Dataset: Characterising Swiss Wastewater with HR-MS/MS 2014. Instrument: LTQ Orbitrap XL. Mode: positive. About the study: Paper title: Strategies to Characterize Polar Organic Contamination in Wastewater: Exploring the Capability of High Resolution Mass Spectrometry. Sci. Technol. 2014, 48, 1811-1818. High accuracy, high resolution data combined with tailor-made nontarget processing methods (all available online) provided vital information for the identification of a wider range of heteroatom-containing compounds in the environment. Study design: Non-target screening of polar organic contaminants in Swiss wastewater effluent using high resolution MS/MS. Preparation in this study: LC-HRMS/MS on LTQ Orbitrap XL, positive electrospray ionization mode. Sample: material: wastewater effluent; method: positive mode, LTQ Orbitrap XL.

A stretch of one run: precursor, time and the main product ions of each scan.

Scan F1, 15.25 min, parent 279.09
moz:148.8217; h:7
moz:172.8449; h:3
moz:200.8645; h:100
moz:204.8449; h:11
moz:246.9208; h:22
moz:261.0374; h:6

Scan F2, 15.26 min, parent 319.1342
moz:122.9643; h:14
moz:189.9941; h:27
moz:215.2076; h:16
moz:216.2075; h:14
moz:218.9559; h:13
moz:236.9156; h:26
moz:239.1698; h:28
moz:240.0833; h:12
moz:240.9285; h:42
moz:244.0691; h:30
moz:249.1100; h:17
moz:249.8757; h:21
moz:260.1667; h:6
moz:261.2866; h:30
moz:273.1839; h:52
moz:273.8835; h:22
moz:275.1921; h:18
moz:276.1226; h:35
moz:277.1252; h:13
moz:278.7791; h:32
moz:289.3004; h:14
moz:292.0565; h:100
moz:300.9167; h:8
moz:302.1405; h:80
moz:303.9548; h:25
moz:314.3320; h:35

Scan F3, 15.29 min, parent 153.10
moz:80.9607; h:10
moz:83.9473; h:16
moz:107.0025; h:9
moz:108.8842; h:34
moz:109.9541; h:3
moz:110.9600; h:24
moz:111.9596; h:6
moz:120.8795; h:100
moz:125.0264; h:21
moz:134.9940; h:36
moz:135.9571; h:4

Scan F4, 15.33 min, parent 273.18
moz:96.8792; h:5
moz:102.9566; h:7
moz:120.9347; h:9
moz:149.0757; h:5
moz:153.0007; h:6
moz:169.1241; h:3
moz:179.0916; h:5
moz:186.9936; h:4
moz:191.1642; h:4
moz:199.0507; h:4
moz:200.1514; h:4
moz:203.1528; h:7
moz:205.0206; h:7
moz:215.1598; h:5
moz:226.9970; h:28
moz:229.2833; h:6
moz:231.1157; h:5
moz:241.1719; h:14
moz:243.0226; h:4
moz:245.0224; h:16
moz:255.0131; h:100

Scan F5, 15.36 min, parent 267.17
moz:95.0734; h:7
moz:98.9554; h:4
moz:142.0786; h:11
moz:145.8601; h:4
moz:154.8235; h:23
moz:157.0417; h:5
moz:164.8652; h:4
moz:166.8902; h:8
moz:169.0970; h:7
moz:171.0561; h:23
moz:173.1573; h:6
moz:180.8696; h:4
moz:181.9723; h:8
moz:183.1513; h:10
moz:185.1687; h:5
moz:188.0003; h:11
moz:189.0950; h:26
moz:190.0063; h:6
moz:191.1075; h:4
moz:195.0432; h:5
moz:197.0451; h:4
moz:204.0409; h:5
moz:207.1201; h:12
moz:211.1059; h:24
moz:221.0881; h:24
moz:223.0952; h:14
moz:225.0126; h:43
moz:231.0297; h:6
moz:234.9579; h:17
moz:236.9600; h:31
moz:248.1940; h:4
moz:249.0017; h:100
moz:252.0486; h:7

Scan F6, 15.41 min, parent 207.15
moz:71.9731; h:8
moz:88.9338; h:22
moz:101.0544; h:4
moz:123.0164; h:5
moz:130.9412; h:6
moz:132.9342; h:51
moz:136.9604; h:8
moz:145.0049; h:33
moz:146.9819; h:3
moz:149.0332; h:3
moz:150.8957; h:100
moz:160.8734; h:8
moz:164.9899; h:19
moz:171.1144; h:8
moz:174.9823; h:26
moz:179.0425; h:7
moz:188.9014; h:50
moz:189.9617; h:5
moz:192.0461; h:7

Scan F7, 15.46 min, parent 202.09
moz:110.9678; h:4
moz:141.9563; h:6
moz:145.8516; h:100
moz:156.0667; h:6
moz:160.0030; h:8
moz:161.0135; h:11
moz:170.0515; h:22
moz:173.9370; h:21
moz:184.0781; h:13
moz:184.8638; h:4

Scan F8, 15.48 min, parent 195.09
moz:88.8808; h:27
moz:107.0872; h:4
moz:125.0290; h:4
moz:133.0530; h:14
moz:136.1299; h:3
moz:136.8970; h:5
moz:137.9278; h:100
moz:149.0422; h:11
moz:151.1105; h:9
moz:152.9686; h:6
moz:162.9106; h:32
moz:167.0173; h:9
moz:177.0143; h:44

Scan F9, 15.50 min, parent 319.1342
moz:140.0849; h:49
moz:144.9817; h:12
moz:151.9547; h:6
moz:157.9451; h:6
moz:164.9524; h:7
moz:171.1133; h:6
moz:176.0000; h:4
moz:178.9453; h:6
moz:188.0560; h:6
moz:191.8672; h:9
moz:200.1252; h:6
moz:205.9167; h:3
moz:214.0089; h:14
moz:215.0322; h:4
moz:222.1238; h:11
moz:232.1241; h:6
moz:232.7979; h:6
moz:260.0305; h:6
moz:263.0688; h:9
moz:266.1667; h:3
moz:270.3289; h:11
moz:274.2435; h:24
moz:278.1913; h:6
moz:284.0327; h:25
moz:284.9906; h:12
moz:288.1223; h:6
moz:290.0833; h:3
moz:291.9758; h:31
moz:301.7042; h:6
moz:302.2044; h:100
moz:302.9688; h:47
moz:304.1930; h:6
moz:305.3120; h:13
moz:317.0720; h:13

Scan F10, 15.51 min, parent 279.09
moz:148.9426; h:17
moz:200.9024; h:100
moz:204.9605; h:18
moz:219.0290; h:6
moz:247.0124; h:27
moz:261.1156; h:13

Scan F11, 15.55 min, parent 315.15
moz:149.0751; h:4
moz:154.0146; h:38
moz:160.9351; h:20
moz:169.9491; h:100
moz:170.9214; h:37
moz:174.8937; h:62
moz:186.8936; h:6
moz:188.9816; h:12
moz:198.9843; h:4
moz:212.9865; h:5
moz:225.0912; h:8
moz:227.1813; h:5
moz:243.0543; h:5
moz:249.2102; h:4
moz:250.9994; h:9
moz:254.8890; h:5
moz:268.9931; h:81
moz:271.1850; h:11
moz:273.0771; h:4
moz:283.0233; h:3
moz:286.9100; h:7
moz:297.0168; h:28

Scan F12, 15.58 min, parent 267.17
moz:98.9032; h:12
moz:133.0201; h:5
moz:140.8951; h:3
moz:154.9371; h:23
moz:157.0853; h:4
moz:167.0815; h:7
moz:179.0511; h:5
moz:182.1467; h:4
moz:183.0725; h:5
moz:185.8756; h:4
moz:187.0976; h:4
moz:190.1833; h:6
moz:191.0177; h:4
moz:192.9494; h:7
moz:195.0009; h:5
moz:198.8958; h:7
moz:208.0173; h:4
moz:209.0966; h:16
moz:210.8929; h:57
moz:221.0011; h:15
moz:222.9853; h:4
moz:225.1062; h:19
moz:231.1409; h:6
moz:235.1243; h:19
moz:239.1018; h:10
moz:249.0047; h:100
moz:250.0146; h:9
moz:258.3203; h:4

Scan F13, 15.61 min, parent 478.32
moz:209.9837; h:6
moz:268.1729; h:5
moz:273.3125; h:7
moz:318.2654; h:7
moz:324.2882; h:5
moz:343.3778; h:3
moz:376.2122; h:3
moz:389.8970; h:5
moz:391.1602; h:16
moz:399.0375; h:5
moz:403.3586; h:4
moz:414.2071; h:4
moz:418.6598; h:9
moz:432.2882; h:10
moz:434.0009; h:5
moz:446.1458; h:9
moz:448.6702; h:8
moz:455.3553; h:9
moz:456.1184; h:6
moz:460.2119; h:56
moz:461.0545; h:10
moz:466.3178; h:9
moz:469.0792; h:100
moz:472.2823; h:4
moz:476.3682; h:4

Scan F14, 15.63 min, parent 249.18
moz:121.0325; h:3
moz:135.9744; h:5
moz:165.0351; h:3
moz:175.0470; h:12
moz:181.9433; h:4
moz:185.1341; h:8
moz:189.1188; h:15
moz:192.8951; h:22
moz:202.8669; h:6
moz:205.1422; h:5
moz:207.1366; h:8
moz:212.9330; h:6
moz:217.0089; h:6
moz:231.0272; h:100

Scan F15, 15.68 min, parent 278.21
moz:119.9642; h:3
moz:134.0256; h:17
moz:139.1140; h:3
moz:186.0289; h:4
moz:200.0314; h:3
moz:201.0276; h:100
moz:209.9699; h:28
moz:216.1154; h:6
moz:218.1517; h:7
moz:235.0884; h:17
moz:235.9917; h:8
moz:250.9561; h:4
moz:260.1261; h:25
moz:261.0036; h:15
moz:262.9367; h:5

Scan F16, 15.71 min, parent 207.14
moz:72.0080; h:18
moz:90.8786; h:4
moz:101.0687; h:5
moz:106.8953; h:3
moz:122.9493; h:6
moz:124.9229; h:4
moz:129.0375; h:17
moz:130.9877; h:12
moz:132.9032; h:76
moz:136.9513; h:4
moz:144.9324; h:40
moz:146.8607; h:4
moz:150.9368; h:100
moz:160.9902; h:14
moz:165.1093; h:17
moz:171.0321; h:6
moz:174.9859; h:24
moz:176.1138; h:3
moz:178.8545; h:9
moz:188.9040; h:67
moz:191.8577; h:3

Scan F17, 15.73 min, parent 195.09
moz:80.9223; h:3
moz:88.8971; h:45
moz:106.9313; h:6
moz:110.0486; h:4
moz:120.9472; h:11
moz:126.9740; h:4
moz:133.0130; h:40
moz:135.0647; h:14
moz:135.9073; h:6
moz:137.9122; h:100
moz:148.9014; h:25
moz:150.9882; h:17
moz:153.0545; h:13
moz:159.0698; h:3
moz:165.0196; h:4
moz:166.8957; h:12
moz:176.9767; h:96
moz:178.0998; h:3
moz:179.9766; h:5

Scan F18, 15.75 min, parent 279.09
moz:148.8642; h:14
moz:200.9429; h:100
moz:204.8458; h:20
moz:223.0616; h:3
moz:246.9282; h:15
moz:261.0990; h:11

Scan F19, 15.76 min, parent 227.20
moz:109.0286; h:15
moz:126.9967; h:15
moz:142.9988; h:3
moz:144.9115; h:5
moz:157.0973; h:11
moz:158.8801; h:39
moz:167.0380; h:14
moz:171.0942; h:46
moz:181.0611; h:7
moz:182.9529; h:7
moz:184.0349; h:10
moz:185.0869; h:16
moz:191.1313; h:26
moz:195.0553; h:42
moz:198.9488; h:21
moz:208.9578; h:100
moz:210.1415; h:15

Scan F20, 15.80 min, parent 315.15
moz:142.8203; h:3
moz:154.0558; h:36
moz:160.8230; h:28
moz:169.8942; h:71
moz:171.0791; h:3
moz:174.9429; h:4
moz:225.0294; h:21
moz:255.2339; h:5
moz:268.9689; h:100
moz:283.0714; h:11
moz:287.0424; h:14
moz:289.1083; h:3
moz:297.0510; h:24

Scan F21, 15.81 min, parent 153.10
moz:83.8875; h:10
moz:93.0754; h:5
moz:95.0070; h:3
moz:106.9141; h:6
moz:110.8665; h:5
moz:120.8526; h:100
moz:124.9266; h:9
moz:126.9449; h:3
moz:135.0628; h:32
moz:138.9089; h:8

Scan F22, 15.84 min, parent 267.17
moz:80.8883; h:5
moz:97.1087; h:7
moz:98.8575; h:17
moz:110.8618; h:6
moz:112.9391; h:12
moz:121.0119; h:10
moz:129.0453; h:5
moz:139.1150; h:7
moz:143.0750; h:13
moz:155.0117; h:23
moz:163.8664; h:4
moz:168.9160; h:12
moz:178.7866; h:6
moz:181.0667; h:10
moz:182.8222; h:16
moz:184.9582; h:23
moz:186.9625; h:5
moz:189.0375; h:8
moz:194.9038; h:6
moz:196.0439; h:8
moz:197.1099; h:24
moz:208.1971; h:6
moz:208.9537; h:4
moz:211.0729; h:50
moz:212.9838; h:9
moz:220.9317; h:14
moz:222.9528; h:7
moz:224.1180; h:5
moz:225.2188; h:16
moz:235.0572; h:25
moz:235.8782; h:6
moz:237.0802; h:5
moz:239.0392; h:7
moz:249.1086; h:100
moz:250.1514; h:9
moz:250.9201; h:21

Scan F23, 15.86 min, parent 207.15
moz:71.9972; h:13
moz:88.8651; h:39
moz:90.9432; h:8
moz:95.0108; h:4
moz:101.0576; h:4
moz:107.0688; h:4
moz:119.0834; h:8
moz:120.9122; h:6
moz:123.0092; h:5
moz:128.9749; h:5
moz:131.0031; h:7
moz:131.9572; h:4
moz:132.9910; h:64
moz:136.9864; h:12
moz:145.0187; h:28
moz:146.9724; h:6
moz:150.9818; h:100
moz:161.0157; h:10
moz:162.9740; h:5
moz:165.1024; h:11
moz:174.8583; h:31
moz:177.0550; h:4
moz:178.9800; h:7
moz:189.0551; h:55
moz:189.9473; h:4
moz:191.8244; h:5

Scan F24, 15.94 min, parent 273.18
moz:159.0838; h:3
moz:171.1020; h:5
moz:175.1463; h:7
moz:204.9326; h:9
moz:212.9148; h:3
moz:217.1213; h:5
moz:227.0886; h:22
moz:229.1802; h:12
moz:231.2911; h:4
moz:241.0340; h:17
moz:245.1339; h:11
moz:255.0825; h:100
moz:255.8222; h:4

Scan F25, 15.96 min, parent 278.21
moz:153.0143; h:9
moz:201.0637; h:100
moz:208.1281; h:4
moz:209.9731; h:79
moz:210.8991; h:7
moz:213.9620; h:13
moz:218.2316; h:13
moz:218.9578; h:15
moz:232.0615; h:12
moz:234.0091; h:16
moz:236.1197; h:7
moz:245.9454; h:13
moz:249.1178; h:8
moz:250.1364; h:4
moz:260.0942; h:54
moz:261.1884; h:21
moz:262.9229; h:4
moz:269.2002; h:9

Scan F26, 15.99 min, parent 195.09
moz:88.9386; h:12
moz:96.9283; h:7
moz:110.9782; h:4
moz:119.0121; h:6
moz:121.9765; h:5
moz:125.0497; h:4
moz:133.0427; h:15
moz:134.9190; h:4
moz:137.9433; h:100
moz:139.0989; h:5
moz:149.1324; h:12
moz:151.0017; h:3
moz:153.0624; h:3
moz:167.0559; h:5
moz:176.9503; h:53
moz:177.9556; h:4

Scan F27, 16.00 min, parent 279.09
moz:148.8819; h:25
moz:200.9243; h:100
moz:204.0823; h:3
moz:204.7997; h:34
moz:219.0688; h:6
moz:233.0063; h:3
moz:247.0225; h:39
moz:261.0327; h:9
moz:264.0447; h:4

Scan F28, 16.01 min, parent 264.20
moz:157.9551; h:5
moz:170.8108; h:9
moz:180.0326; h:5
moz:185.8766; h:8
moz:188.8791; h:7
moz:190.9823; h:31
moz:200.0431; h:33
moz:206.8800; h:16
moz:215.0422; h:11
moz:218.1867; h:19
moz:219.0896; h:17
moz:220.0489; h:11
moz:221.9202; h:40
moz:228.2293; h:8
moz:229.1678; h:11
moz:231.8810; h:100
moz:235.9292; h:17
moz:246.0940; h:93
moz:246.9962; h:65
moz:249.7370; h:14

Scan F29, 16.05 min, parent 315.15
moz:114.9642; h:8
moz:154.0525; h:51
moz:160.9402; h:13
moz:169.9301; h:100
moz:187.2305; h:3
moz:199.1375; h:4
moz:201.0921; h:4
moz:230.8236; h:3
moz:255.0622; h:13
moz:259.0498; h:7
moz:269.0157; h:29
moz:271.0395; h:8
moz:282.9930; h:20
moz:287.1328; h:7
moz:297.0904; h:30

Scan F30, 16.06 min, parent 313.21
moz:90.8689; h:5
moz:122.8789; h:5
moz:137.0775; h:6
moz:144.8817; h:31
moz:146.9529; h:3
moz:148.9818; h:17
moz:172.9243; h:8
moz:174.9073; h:13
moz:182.8656; h:7
moz:184.0373; h:7
moz:197.0499; h:9
moz:203.0361; h:4
moz:204.9864; h:10
moz:211.2083; h:8
moz:225.1468; h:12
moz:229.1479; h:4
moz:231.1886; h:11
moz:239.2076; h:4
moz:249.1021; h:11
moz:253.2017; h:24
moz:256.9560; h:7
moz:263.1330; h:10
moz:265.2129; h:15
moz:266.9873; h:11
moz:269.0324; h:33
moz:271.1723; h:13
moz:275.3209; h:5
moz:280.9412; h:56
moz:282.0096; h:4
moz:283.2348; h:8
moz:285.1382; h:26
moz:294.2396; h:6
moz:295.1116; h:100
moz:295.7916; h:9
moz:300.9552; h:3
